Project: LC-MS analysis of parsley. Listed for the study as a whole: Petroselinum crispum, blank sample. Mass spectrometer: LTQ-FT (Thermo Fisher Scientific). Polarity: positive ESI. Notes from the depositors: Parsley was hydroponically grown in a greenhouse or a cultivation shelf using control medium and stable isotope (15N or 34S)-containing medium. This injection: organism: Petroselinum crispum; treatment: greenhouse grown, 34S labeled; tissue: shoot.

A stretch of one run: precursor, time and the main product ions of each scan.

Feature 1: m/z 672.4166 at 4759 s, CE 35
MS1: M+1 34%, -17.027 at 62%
-----
314.2733 <25>
327.0211 <14>
329.8603 <22>
330.8700 <21>
385.4172 <19>
398.3690 <23>
423.4583 <12>
427.4938 <19>
475.3262 <13>
538.0990 <20>
550.5313 <26>
567.5744 <16>
578.5661 <16>
587.1205 <17>
595.5081 <12>
600.1651 <26>
616.3245 <14>
619.4379 <19>
628.6145 <14>
637.3908 <23>
654.5142 <100>
655.3729 <46>
-----

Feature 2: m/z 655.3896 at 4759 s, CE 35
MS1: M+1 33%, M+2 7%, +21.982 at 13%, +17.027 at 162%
-----
227.1473 <30>
318.9598 <25>
349.0077 <21>
363.4488 <27>
367.1786 <45>
409.1656 <26>
463.0582 <62>
483.1688 <25>
503.3715 <24>
515.1140 <100>
522.7967 <32>
527.2984 <31>
553.4904 <33>
556.4923 <51>
567.1740 <37>
583.4307 <30>
596.8734 <50>
601.4776 <29>
609.6716 <55>
610.9988 <61>
636.4771 <45>
637.3437 <54>
-----

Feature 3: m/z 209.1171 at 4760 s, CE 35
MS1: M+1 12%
-----
121.0558 <1>
149.0293 <1>
168.0169 <35>
177.0938 <6>
178.0843 <1>
181.0423 <10>
194.0209 <100>
-----

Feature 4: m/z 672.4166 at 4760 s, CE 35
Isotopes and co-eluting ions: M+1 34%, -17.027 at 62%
-----
266.9378 <12>
293.0029 <26>
311.1812 <13>
323.2482 <11>
371.3055 <11>
400.1302 <21>
429.1296 <18>
450.1646 <16>
467.9946 <18>
538.7399 <14>
541.3325 <13>
581.4936 <20>
587.1678 <39>
595.4426 <10>
599.5431 <18>
613.4365 <19>
615.2295 <16>
627.3293 <14>
629.0471 <11>
641.3192 <18>
645.7310 <14>
655.4565 <100>
-----

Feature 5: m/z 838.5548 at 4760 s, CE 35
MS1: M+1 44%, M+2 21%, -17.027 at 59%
-----
263.1648 <4>
313.3704 <97>
337.3437 <20>
338.3603 <3>
339.1680 <3>
347.2808 <2>
355.1026 <5>
467.3946 <7>
511.1708 <2>
541.2016 <100>
565.3464 <30>
575.4236 <66>
577.3646 <4>
589.4389 <2>
593.5116 <5>
637.3106 <2>
660.9057 <3>
767.3381 <8>
779.3284 <2>
782.2637 <3>
803.5042 <27>
821.2795 <5>
-----

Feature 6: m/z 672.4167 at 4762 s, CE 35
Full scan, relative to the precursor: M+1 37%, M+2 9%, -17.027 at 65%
-----
224.8879 <22>
257.0995 <28>
330.8586 <39>
405.1533 <39>
439.1610 <23>
441.3398 <47>
475.0435 <26>
475.6504 <30>
481.2169 <23>
488.4944 <26>
492.9174 <21>
511.5363 <28>
519.3262 <21>
559.7798 <21>
568.5283 <48>
573.4467 <37>
611.6196 <31>
627.1196 <23>
636.7353 <44>
637.5267 <65>
653.6939 <72>
654.8377 <100>
-----

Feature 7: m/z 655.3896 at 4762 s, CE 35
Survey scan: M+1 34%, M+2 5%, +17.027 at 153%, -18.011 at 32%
-----
207.2494 <10>
253.2115 <16>
269.2263 <18>
309.0939 <52>
313.2202 <35>
379.0200 <14>
405.0856 <13>
409.4272 <9>
427.3832 <23>
471.2068 <10>
482.8844 <15>
485.3964 <11>
487.3281 <12>
521.3746 <22>
525.3586 <24>
553.6644 <15>
595.2975 <21>
609.3732 <17>
611.8130 <17>
619.4102 <11>
637.3063 <100>
639.2109 <19>
-----

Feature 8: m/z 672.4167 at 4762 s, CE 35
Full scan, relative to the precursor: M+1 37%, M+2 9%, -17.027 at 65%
-----
293.0045 <87>
294.0059 <42>
311.0715 <26>
332.1569 <26>
385.4419 <50>
403.1588 <86>
409.4503 <38>
481.2947 <33>
483.5538 <26>
511.1512 <31>
534.0911 <31>
544.7188 <35>
579.5862 <44>
585.4659 <45>
587.4124 <100>
626.8593 <32>
627.5273 <42>
630.5494 <54>
637.5876 <34>
643.3113 <37>
655.2787 <29>
656.1982 <48>
-----

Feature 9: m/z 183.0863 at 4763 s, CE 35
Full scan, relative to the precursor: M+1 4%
-----
68.8998 <4>
87.0164 <1>
99.0392 <2>
110.9176 <3>
123.0640 <1>
128.9323 <10>
141.9329 <5>
146.9568 <60>
164.9727 <100>
-----

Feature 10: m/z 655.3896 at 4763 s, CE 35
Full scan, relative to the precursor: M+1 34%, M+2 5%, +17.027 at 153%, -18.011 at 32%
-----
237.9960 <15>
287.0562 <15>
311.9590 <26>
323.9509 <27>
325.0710 <27>
335.1240 <12>
343.1066 <20>
418.0635 <27>
424.2475 <10>
426.0717 <19>
435.4880 <12>
491.3210 <12>
502.0140 <25>
507.5664 <15>
534.7657 <22>
597.3784 <15>
610.4195 <11>
611.8658 <16>
612.8049 <16>
624.6646 <25>
638.1319 <92>
639.2313 <100>
-----

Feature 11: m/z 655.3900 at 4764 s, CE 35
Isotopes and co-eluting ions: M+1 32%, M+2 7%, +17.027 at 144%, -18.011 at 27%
-----
223.0866 <20>
295.1601 <24>
307.3752 <24>
313.1291 <25>
360.1452 <36>
389.2439 <19>
417.1364 <46>
465.4995 <18>
477.3369 <25>
523.2361 <26>
527.6165 <21>
537.2766 <25>
543.3314 <45>
551.2475 <30>
577.4211 <22>
581.1758 <24>
595.2914 <21>
596.3277 <20>
619.1627 <43>
623.5109 <24>
637.3108 <100>
645.7323 <23>
-----

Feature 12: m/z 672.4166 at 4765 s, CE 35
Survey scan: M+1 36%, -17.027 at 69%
-----
200.9771 <32>
237.2265 <27>
255.0785 <20>
309.1812 <46>
341.0578 <21>
374.3994 <25>
411.4808 <64>
429.4611 <26>
433.3828 <26>
477.0477 <100>
499.2363 <50>
511.5982 <33>
520.3852 <48>
529.0289 <31>
529.8264 <65>
582.9576 <22>
585.6744 <23>
625.6489 <33>
627.6519 <38>
629.1937 <93>
638.5308 <28>
655.4006 <58>
-----

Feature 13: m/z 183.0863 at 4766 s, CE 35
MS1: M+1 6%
-----
68.9449 <4>
86.9539 <1>
98.9746 <3>
111.0054 <3>
123.0761 <1>
128.9161 <11>
141.9744 <6>
147.0469 <61>
164.9866 <100>
-----

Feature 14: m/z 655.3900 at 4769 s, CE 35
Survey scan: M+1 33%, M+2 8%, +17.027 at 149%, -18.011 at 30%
-----
221.2329 <20>
331.1748 <35>
347.2586 <15>
378.1195 <28>
385.1305 <27>
397.2156 <38>
431.8010 <69>
436.4229 <28>
452.9088 <54>
478.1359 <27>
524.5599 <25>
535.4717 <19>
552.0518 <14>
569.2554 <26>
600.6262 <24>
613.1039 <22>
621.4048 <21>
624.3177 <19>
625.3907 <29>
626.4396 <18>
638.0374 <98>
639.1397 <100>
-----

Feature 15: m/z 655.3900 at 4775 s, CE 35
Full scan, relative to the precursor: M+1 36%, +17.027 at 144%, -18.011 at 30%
-----
301.0568 <30>
305.2457 <20>
307.2863 <21>
346.0890 <35>
412.4299 <62>
413.5040 <33>
428.3359 <20>
433.0379 <20>
436.6771 <41>
446.5042 <34>
466.2489 <23>
472.5140 <20>
502.4462 <24>
568.5170 <24>
575.4509 <40>
585.0934 <100>
592.7592 <62>
607.3586 <18>
614.1493 <19>
628.6541 <20>
638.4360 <92>
639.2675 <59>
-----

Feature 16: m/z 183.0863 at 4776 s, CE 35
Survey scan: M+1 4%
-----
68.9633 <5>
98.9406 <2>
110.9225 <4>
123.0608 <1>
128.9296 <10>
141.8776 <5>
146.9895 <64>
164.9196 <100>
-----

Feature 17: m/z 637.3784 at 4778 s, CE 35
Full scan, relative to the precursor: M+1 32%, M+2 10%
-----
182.9940 <2>
200.9899 <2>
239.1069 <2>
301.0842 <2>
310.7251 <1>
313.2513 <100>
331.1221 <2>
341.2386 <2>
354.8634 <1>
383.2305 <3>
385.1519 <2>
397.2182 <3>
409.3032 <2>
421.3410 <1>
439.0910 <16>
457.2455 <59>
457.8941 <1>
475.1185 <12>
545.3013 <1>
577.4959 <1>
607.1453 <2>
619.1880 <5>
-----

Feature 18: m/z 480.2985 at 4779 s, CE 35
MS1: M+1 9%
-----
264.2855 <1>
265.2858 <2>
337.3740 <14>
339.3109 <54>
398.9412 <1>
418.1164 <1>
419.1076 <3>
460.3076 <3>
462.2198 <100>
463.2648 <1>
-----

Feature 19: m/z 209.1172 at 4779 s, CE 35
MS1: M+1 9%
-----
121.0525 <1>
149.0911 <2>
162.0639 <1>
168.0365 <33>
177.0122 <9>
178.0932 <2>
181.0886 <13>
194.0283 <100>
-----

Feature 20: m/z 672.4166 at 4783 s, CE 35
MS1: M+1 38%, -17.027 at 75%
-----
313.2873 <34>
330.9480 <20>
343.3278 <20>
372.3127 <23>
402.2443 <22>
479.1582 <17>
491.7152 <34>
492.8488 <27>
506.9691 <17>
531.6459 <27>
542.4514 <24>
551.4158 <48>
567.1154 <27>
573.5734 <25>
582.3746 <17>
587.4553 <17>
605.0748 <20>
609.5660 <22>
611.1371 <19>
637.3211 <27>
653.4810 <100>
655.3455 <48>
-----

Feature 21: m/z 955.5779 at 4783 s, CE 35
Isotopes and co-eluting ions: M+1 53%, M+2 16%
-----
351.1564 <2>
442.6604 <2>
460.2596 <20>
478.2510 <100>
509.4507 <4>
558.6457 <4>
565.0335 <3>
581.3880 <4>
665.4037 <2>
669.3138 <3>
684.8188 <2>
691.6434 <3>
898.5383 <2>
918.8500 <5>
923.3994 <2>
937.4344 <4>
-----

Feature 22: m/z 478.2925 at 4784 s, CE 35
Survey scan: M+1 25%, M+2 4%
-----
265.2193 <1>
337.2365 <12>
338.2753 <14>
339.3225 <58>
417.2859 <1>
418.8577 <4>
460.3733 <5>
462.2417 <100>
463.2890 <1>
-----

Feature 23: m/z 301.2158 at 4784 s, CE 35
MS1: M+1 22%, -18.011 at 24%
-----
133.0099 <2>
168.9548 <1>
175.1071 <1>
185.1788 <3>
209.1754 <4>
213.2295 <2>
223.2100 <3>
225.1922 <27>
227.0757 <5>
241.1981 <5>
243.1880 <29>
259.2376 <1>
265.1923 <17>
269.2479 <2>
273.1375 <1>
283.1929 <100>
286.0975 <15>
287.0618 <2>
-----

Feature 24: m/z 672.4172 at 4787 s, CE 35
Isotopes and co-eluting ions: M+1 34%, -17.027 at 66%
-----
190.1473 <49>
240.2428 <45>
313.3589 <100>
318.1793 <31>
331.2587 <58>
359.3030 <38>
400.2418 <53>
401.0070 <30>
403.1216 <35>
415.2877 <43>
492.6961 <36>
538.4329 <30>
560.6713 <46>
563.1246 <50>
567.3252 <35>
568.1526 <50>
583.1285 <34>
590.8457 <43>
629.3720 <94>
640.3061 <97>
654.5548 <84>
655.5513 <56>
-----

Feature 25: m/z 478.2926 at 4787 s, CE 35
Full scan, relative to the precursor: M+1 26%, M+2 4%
-----
264.2957 <1>
265.2456 <2>
281.2647 <1>
308.3103 <2>
337.2687 <18>
338.3404 <10>
339.4162 <55>
346.1334 <1>
418.2173 <2>
419.2029 <3>
460.3130 <4>
462.1992 <100>
463.1694 <2>
-----

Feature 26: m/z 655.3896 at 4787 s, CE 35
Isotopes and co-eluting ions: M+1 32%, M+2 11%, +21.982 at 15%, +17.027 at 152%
-----
225.2657 <10>
291.1127 <13>
319.3646 <25>
362.8771 <15>
367.1826 <11>
392.8158 <16>
395.2213 <16>
409.2590 <39>
521.3363 <27>
525.1453 <14>
532.9717 <21>
541.3028 <25>
553.5753 <11>
563.5607 <18>
567.3804 <28>
580.9413 <13>
587.5742 <19>
595.3530 <27>
613.1964 <11>
619.4879 <21>
636.9366 <100>
637.6928 <30>
-----

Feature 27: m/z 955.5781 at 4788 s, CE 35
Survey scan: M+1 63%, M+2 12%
-----
337.3545 <33>
406.4400 <10>
417.3095 <6>
460.2753 <9>
478.1199 <100>
599.5496 <9>
625.8376 <11>
853.8893 <7>
882.0729 <11>
908.9957 <6>
-----

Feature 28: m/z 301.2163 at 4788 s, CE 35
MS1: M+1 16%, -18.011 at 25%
-----
133.0866 <3>
148.9796 <1>
169.1112 <1>
183.0062 <1>
185.1429 <3>
189.1235 <2>
209.0625 <4>
213.1303 <2>
223.0617 <3>
225.1779 <27>
227.1339 <6>
241.2075 <3>
243.1705 <23>
255.2068 <1>
259.1793 <2>
265.2651 <17>
269.3280 <4>
283.2452 <100>
286.1550 <15>
287.2346 <4>
-----

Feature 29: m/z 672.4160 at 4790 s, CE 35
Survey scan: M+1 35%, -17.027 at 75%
-----
203.0816 <15>
220.2253 <13>
256.1763 <15>
293.0249 <12>
303.3589 <12>
331.1414 <13>
375.4616 <14>
381.1541 <17>
398.4543 <20>
463.4675 <18>
475.2707 <40>
508.3696 <14>
523.0219 <51>
558.5921 <15>
565.4540 <16>
582.4874 <16>
593.1812 <24>
608.1978 <21>
609.2686 <27>
624.2902 <14>
630.3557 <29>
654.3095 <100>
-----

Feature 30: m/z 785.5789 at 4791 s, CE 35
-----
337.1894 <17>
340.1387 <20>
388.1994 <59>
421.3928 <18>
451.1655 <25>
505.2474 <23>
521.0555 <30>
575.4229 <16>
599.3156 <23>
600.5779 <25>
605.5816 <24>
637.2250 <33>
643.7498 <45>
644.5712 <100>
653.3316 <23>
688.4903 <83>
693.3545 <34>
697.2703 <22>
711.6345 <30>
725.3542 <46>
749.5701 <78>
767.1919 <18>
-----

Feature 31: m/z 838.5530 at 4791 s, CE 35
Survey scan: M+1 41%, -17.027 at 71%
-----
266.0422 <2>
313.3561 <100>
319.3876 <3>
331.3111 <4>
337.3437 <46>
467.2819 <4>
492.3978 <2>
516.1832 <3>
539.2885 <2>
541.2742 <87>
559.0396 <3>
565.2645 <35>
575.5406 <68>
593.1234 <3>
605.7053 <2>
687.5825 <6>
719.0561 <3>
726.6916 <2>
767.2532 <3>
782.6710 <2>
803.4655 <20>
821.4677 <2>
-----

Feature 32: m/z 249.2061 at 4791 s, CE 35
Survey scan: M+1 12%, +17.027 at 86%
-----
100.9278 <7>
114.9123 <40>
116.8750 <15>
147.0075 <1>
173.0144 <100>
175.0134 <8>
189.1608 <3>
190.9393 <1>
203.1540 <1>
221.1444 <3>
231.0079 <18>
231.9307 <2>
-----

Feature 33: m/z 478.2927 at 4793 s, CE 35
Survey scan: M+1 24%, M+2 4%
-----
245.3009 <1>
263.2125 <4>
337.3127 <76>
417.1165 <3>
460.2233 <100>
-----

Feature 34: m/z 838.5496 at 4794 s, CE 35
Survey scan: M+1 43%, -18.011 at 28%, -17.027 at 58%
-----
245.1736 <4>
263.2205 <2>
311.1744 <2>
313.3520 <100>
314.1413 <3>
331.0547 <3>
337.3622 <27>
355.2099 <4>
445.2112 <2>
455.0731 <5>
539.3626 <2>
541.2534 <56>
565.1733 <40>
575.5513 <63>
577.6902 <4>
591.4154 <2>
593.6579 <4>
595.4318 <2>
685.2706 <3>
719.9111 <3>
803.3306 <32>
821.1624 <10>
-----

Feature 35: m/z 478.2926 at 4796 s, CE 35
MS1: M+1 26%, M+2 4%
-----
245.2689 <2>
263.2028 <4>
337.3514 <81>
417.2354 <4>
460.1875 <100>
-----

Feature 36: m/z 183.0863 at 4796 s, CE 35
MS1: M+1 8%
-----
86.8775 <1>
98.9508 <3>
110.9499 <4>
123.0733 <2>
128.9942 <10>
141.9703 <5>
146.9513 <57>
164.9255 <100>
-----

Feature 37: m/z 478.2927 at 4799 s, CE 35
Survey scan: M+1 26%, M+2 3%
-----
245.2552 <2>
263.2582 <5>
337.3143 <81>
417.2821 <4>
460.2353 <100>
-----

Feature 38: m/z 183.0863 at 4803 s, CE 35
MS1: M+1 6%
-----
68.9868 <4>
86.9939 <1>
98.9740 <3>
111.0046 <3>
123.1231 <1>
128.9480 <13>
141.9455 <5>
147.0347 <60>
164.9414 <100>
-----

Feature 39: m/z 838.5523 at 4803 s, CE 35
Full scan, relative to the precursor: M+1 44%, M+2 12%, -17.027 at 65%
-----
263.2918 <9>
313.3316 <100>
314.3497 <9>
319.3144 <5>
337.3257 <33>
355.3441 <2>
467.3186 <10>
511.4451 <4>
541.3059 <97>
565.2213 <36>
575.6103 <96>
577.4504 <7>
583.3645 <3>
586.6464 <2>
593.5298 <2>
595.3481 <3>
610.0759 <9>
665.6647 <2>
719.1649 <2>
785.6133 <2>
803.3217 <33>
821.5040 <9>
-----

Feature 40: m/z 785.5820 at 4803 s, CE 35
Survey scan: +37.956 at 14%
-----
319.3058 <19>
407.2665 <18>
431.2365 <17>
445.3748 <19>
500.5480 <35>
504.2983 <27>
505.5881 <50>
522.2363 <14>
525.3382 <21>
545.5291 <47>
555.5137 <16>
557.5425 <22>
571.3636 <16>
597.3046 <43>
600.6291 <17>
605.3531 <27>
611.1575 <16>
623.1368 <35>
631.4071 <17>
644.3848 <100>
741.5378 <40>
767.2628 <62>
-----

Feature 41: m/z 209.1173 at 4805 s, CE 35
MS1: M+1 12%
-----
121.0047 <1>
149.1019 <2>
167.9888 <35>
177.1398 <7>
178.1279 <2>
181.1268 <10>
191.0775 <1>
194.0128 <100>
-----

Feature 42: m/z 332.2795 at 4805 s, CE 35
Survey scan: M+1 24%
-----
148.9797 <6>
177.0200 <5>
190.9786 <80>
209.2566 <6>
227.1659 <9>
237.1916 <2>
253.1547 <3>
257.1414 <2>
263.3270 <3>
269.1485 <5>
270.2520 <5>
274.2896 <2>
283.0219 <6>
287.1901 <7>
288.2094 <4>
289.8462 <6>
296.3570 <20>
297.1251 <100>
303.3089 <4>
313.3561 <39>
314.3669 <59>
315.1581 <44>
-----

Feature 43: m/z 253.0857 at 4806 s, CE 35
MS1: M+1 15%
-----
103.0472 <4>
128.9732 <10>
147.0236 <2>
151.0051 <100>
151.9153 <4>
153.0724 <3>
166.0600 <3>
167.1140 <4>
169.0503 <5>
179.1976 <3>
183.0115 <2>
185.1563 <3>
193.0637 <2>
195.0245 <1>
197.0978 <8>
207.0962 <4>
211.2392 <4>
223.8382 <3>
225.1272 <14>
234.1707 <4>
235.1474 <21>
238.1219 <18>
-----

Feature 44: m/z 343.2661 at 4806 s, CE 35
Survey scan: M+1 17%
-----
151.0775 <3>
243.2465 <2>
247.1906 <1>
259.2545 <1>
269.3004 <1>
307.2637 <4>
315.3756 <2>
325.2983 <100>
-----

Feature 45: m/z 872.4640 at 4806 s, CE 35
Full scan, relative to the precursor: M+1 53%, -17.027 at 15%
-----
333.2252 <6>
359.2729 <10>
409.8923 <8>
499.4843 <25>
500.6103 <7>
501.7194 <26>
502.5181 <100>
547.7417 <16>
557.3727 <7>
565.6017 <5>
592.3229 <54>
602.1194 <5>
609.1884 <7>
612.7978 <6>
615.6277 <10>
616.4702 <8>
621.5645 <15>
639.2510 <44>
657.2945 <95>
675.3809 <92>
819.4581 <15>
840.2402 <8>
-----

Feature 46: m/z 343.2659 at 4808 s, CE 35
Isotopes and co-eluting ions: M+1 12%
-----
151.1188 <4>
177.0374 <2>
207.1729 <1>
217.1727 <1>
243.1888 <3>
307.3105 <4>
325.2904 <100>
-----

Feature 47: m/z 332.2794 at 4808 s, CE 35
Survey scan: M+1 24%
-----
134.9136 <12>
142.9902 <3>
171.0897 <4>
190.9672 <75>
201.2107 <7>
205.9744 <4>
211.2064 <4>
212.2394 <3>
223.1274 <3>
242.1727 <4>
256.1801 <3>
272.2448 <5>
276.2974 <5>
278.8943 <6>
286.3035 <5>
290.8962 <5>
297.1967 <100>
301.1485 <9>
313.3793 <44>
314.2417 <25>
315.1475 <17>
317.2375 <15>
-----

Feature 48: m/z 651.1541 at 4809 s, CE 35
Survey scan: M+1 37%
-----
271.0422 <100>
313.2256 <1>
327.1334 <1>
403.2096 <1>
433.1042 <5>
475.1118 <4>
501.1844 <2>
519.2050 <61>
565.0926 <8>
632.6579 <2>
633.5937 <1>
-----

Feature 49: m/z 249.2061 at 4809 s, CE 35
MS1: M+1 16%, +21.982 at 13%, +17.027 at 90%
-----
114.9213 <34>
117.0176 <12>
134.8412 <1>
144.0632 <1>
172.9037 <100>
174.9484 <7>
189.2254 <2>
191.1074 <2>
193.0993 <2>
203.1171 <2>
207.1761 <2>
230.9784 <17>
-----

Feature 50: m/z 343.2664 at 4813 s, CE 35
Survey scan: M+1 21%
-----
151.0780 <6>
177.0395 <2>
191.2368 <1>
207.1745 <1>
217.1846 <1>
243.0983 <5>
307.2658 <3>
325.3018 <100>
-----

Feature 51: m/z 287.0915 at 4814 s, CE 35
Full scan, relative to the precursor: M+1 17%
-----
201.0025 <4>
202.1511 <6>
202.9862 <100>
215.0749 <1>
255.2503 <1>
268.2973 <1>
269.2760 <1>
-----

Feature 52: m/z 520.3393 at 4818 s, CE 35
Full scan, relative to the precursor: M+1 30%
-----
184.0331 <100>
502.3967 <62>
-----

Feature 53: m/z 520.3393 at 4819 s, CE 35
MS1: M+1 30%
-----
183.9588 <100>
185.0858 <20>
461.4781 <1>
502.3504 <13>
503.3573 <67>
-----

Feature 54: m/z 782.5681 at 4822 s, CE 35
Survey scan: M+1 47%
-----
237.1521 <3>
251.0550 <4>
313.3160 <7>
322.7152 <3>
341.1727 <3>
364.6772 <3>
381.1968 <4>
409.1737 <5>
453.2409 <3>
502.4753 <100>
520.4470 <45>
535.4719 <5>
544.3524 <4>
594.5125 <3>
599.3426 <6>
630.4730 <4>
647.2599 <3>
666.2540 <6>
684.3097 <4>
688.7006 <3>
725.3913 <5>
764.9908 <6>
-----

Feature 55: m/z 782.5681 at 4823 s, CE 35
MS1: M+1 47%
-----
253.2721 <5>
317.3275 <4>
318.1825 <6>
320.9244 <4>
324.2201 <6>
365.1464 <18>
367.1674 <4>
382.0881 <6>
409.2612 <9>
410.2806 <7>
453.2694 <5>
455.2263 <7>
476.0012 <5>
482.2383 <8>
494.3565 <4>
499.3866 <4>
502.4089 <91>
503.4891 <41>
520.3702 <100>
521.5044 <14>
552.4659 <5>
599.8023 <6>
-----

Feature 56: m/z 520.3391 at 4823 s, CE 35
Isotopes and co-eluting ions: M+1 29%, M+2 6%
-----
183.9999 <100>
502.3954 <69>
-----

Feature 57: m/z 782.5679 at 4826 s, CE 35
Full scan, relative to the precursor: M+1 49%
-----
276.8685 <5>
354.1078 <5>
369.3326 <3>
389.0048 <3>
407.4747 <3>
425.2664 <7>
446.3399 <3>
455.2867 <7>
502.5119 <100>
503.5078 <35>
520.3818 <55>
521.4532 <20>
562.3984 <7>
565.3407 <3>
583.5886 <10>
627.5328 <5>
674.3290 <3>
725.4968 <7>
761.0434 <3>
-----

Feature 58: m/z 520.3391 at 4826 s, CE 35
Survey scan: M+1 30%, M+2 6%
-----
184.0485 <100>
502.4128 <62>
-----

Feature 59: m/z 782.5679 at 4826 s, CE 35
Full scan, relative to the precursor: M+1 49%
-----
277.3389 <16>
279.0742 <27>
322.9889 <13>
404.2925 <20>
430.6957 <15>
455.5383 <15>
491.3124 <21>
502.4258 <79>
503.4725 <89>
504.3647 <50>
510.1976 <14>
520.3663 <14>
521.4129 <39>
522.3782 <78>
546.1285 <43>
622.3410 <44>
643.4563 <100>
652.7702 <32>
654.5723 <23>
668.6183 <27>
739.1385 <18>
766.3539 <17>
-----

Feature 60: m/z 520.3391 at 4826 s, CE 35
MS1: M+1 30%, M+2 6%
-----
183.9742 <100>
185.0646 <13>
502.4024 <33>
503.3940 <46>
-----

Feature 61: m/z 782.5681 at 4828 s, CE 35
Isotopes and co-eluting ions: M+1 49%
-----
233.2147 <6>
336.8501 <8>
365.1373 <8>
383.3361 <3>
443.2219 <5>
456.3142 <5>
502.4036 <75>
520.3458 <100>
599.4290 <5>
669.3060 <6>
689.4858 <10>
695.5779 <3>
739.4732 <5>
753.9448 <7>
764.3231 <5>
-----

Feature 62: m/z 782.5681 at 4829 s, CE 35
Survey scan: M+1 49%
-----
243.1890 <2>
251.1717 <5>
276.8870 <4>
287.2841 <4>
318.9801 <3>
321.1448 <6>
365.0227 <4>
444.4575 <2>
502.3998 <100>
503.3029 <10>
520.4714 <59>
521.5001 <7>
599.5215 <8>
600.5754 <7>
641.4020 <3>
677.0436 <2>
693.7142 <2>
700.9713 <8>
725.4961 <4>
737.7162 <3>
752.6559 <3>
765.7446 <7>
-----

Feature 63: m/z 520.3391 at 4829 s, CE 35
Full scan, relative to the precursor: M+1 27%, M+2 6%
-----
184.0317 <100>
185.0964 <22>
503.2758 <79>
-----
